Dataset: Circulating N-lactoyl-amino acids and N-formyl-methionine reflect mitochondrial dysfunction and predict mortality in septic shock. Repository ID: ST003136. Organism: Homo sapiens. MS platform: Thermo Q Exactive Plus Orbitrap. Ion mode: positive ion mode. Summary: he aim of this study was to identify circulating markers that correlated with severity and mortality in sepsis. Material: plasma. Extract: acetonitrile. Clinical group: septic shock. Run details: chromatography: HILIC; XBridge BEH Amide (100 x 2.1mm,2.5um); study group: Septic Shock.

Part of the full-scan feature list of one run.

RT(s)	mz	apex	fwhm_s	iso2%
327	136.070	1.5e5	15	-
327	434.830	1.5e5	13	-
327	634.740	1.1e5	5	-
327	672.717	1.1e5	13	-
327	125.000	8.8e4	6	-
328	486.838	1.2e6	10	55
328	374.809	1.1e6	15	-
328	862.714	1.1e6	5	59
328	122.925	1.1e6	13	-
328	180.872	1.0e6	16	-
328	822.780	9.7e5	6	80
328	214.084	9.6e5	7	-
328	630.823	9.3e5	6	-
328	434.867	9.3e5	7	-
328	414.897	9.1e5	7	-
328	318.879	8.5e5	9	-
328	472.786	7.9e5	15	-
328	584.815	6.9e5	7	-
328	960.691	6.6e5	6	-
328	336.872	6.5e5	12	-
328	220.902	6.2e5	9	-
328	194.905	5.9e5	13	-
328	512.874	5.7e5	6	-
328	376.825	5.0e5	10	-
328	716.746	4.5e5	5	-
328	428.796	4.5e5	8	-
328	804.671	4.2e5	6	-
328	121.923	4.2e5	13	-
328	294.880	4.1e5	10	-
328	376.807	4.0e5	15	-
328	728.801	3.9e5	6	-
328	920.757	3.7e5	6	-
328	715.749	3.6e5	5	-
328	632.782	3.6e5	7	-
328	432.851	3.6e5	10	-
328	617.772	3.3e5	5	-
328	586.813	3.3e5	8	-
328	706.694	3.2e5	7	-
328	610.851	3.2e5	7	-
328	98.926	3.2e5	13	-
328	670.738	3.2e5	8	-
328	835.685	3.1e5	5	-
328	687.724	3.1e5	5	-
328	320.877	3.1e5	7	-
328	474.803	2.9e5	9	-
328	814.723	2.9e5	5	-
328	736.712	2.7e5	5	-
328	618.769	2.7e5	5	-
328	94.933	2.5e5	14	-
328	768.716	2.3e5	10	-
328	236.903	2.3e5	10	-
328	735.716	2.2e5	5	-
328	632.803	2.2e5	6	-
328	637.740	2.1e5	8	-
328	514.833	2.1e5	6	-
328	572.780	2.1e5	6	-
328	708.695	2.1e5	5	-
328	572.761	2.0e5	8	-
328	83.222	2.0e5	9	-
328	612.809	1.9e5	8	-
328	534.786	1.8e5	5	-
328	884.676	1.7e5	5	-
328	434.849	1.7e5	8	-
328	416.855	1.7e5	10	-
328	86.909	1.5e5	14	-
328	315.879	1.4e5	9	-
328	650.786	1.3e5	5	-
328	902.648	1.2e5	5	-
328	552.809	1.2e5	5	-
328	308.850	1.2e5	5	-
328	358.853	1.0e5	5	-
328	79.925	7.9e4	14	-
329	230.079	1.0e6	5	-
329	138.920	8.9e5	16	-
329	112.896	6.3e5	13	-
329	388.861	5.9e5	10	-
329	532.806	4.5e5	12	-
329	766.714	4.4e5	7	-
329	962.687	4.2e5	6	-
329	922.755	3.4e5	6	-
329	670.760	3.1e5	6	-
329	737.710	2.8e5	8	-
329	624.750	2.8e5	7	-
329	826.776	2.5e5	6	-
329	109.917	2.5e5	14	-
329	390.859	2.3e5	10	-
329	209.975	1.6e5	5	-
329	137.818	1.6e5	15	-
329	222.900	1.4e5	12	-
329	634.784	1.4e5	10	-
329	534.824	1.3e5	9	-
329	722.726	1.2e5	9	-
329	94.926	1.2e5	9	-
329	392.968	9.7e4	8	-
329	770.695	9.2e4	12	-
329	182.888	8.7e4	8	-
330	207.978	9.0e5	6	-
330	753.828	3.6e5	5	-
330	265.035	3.6e5	5	-
330	695.785	3.5e5	8	-
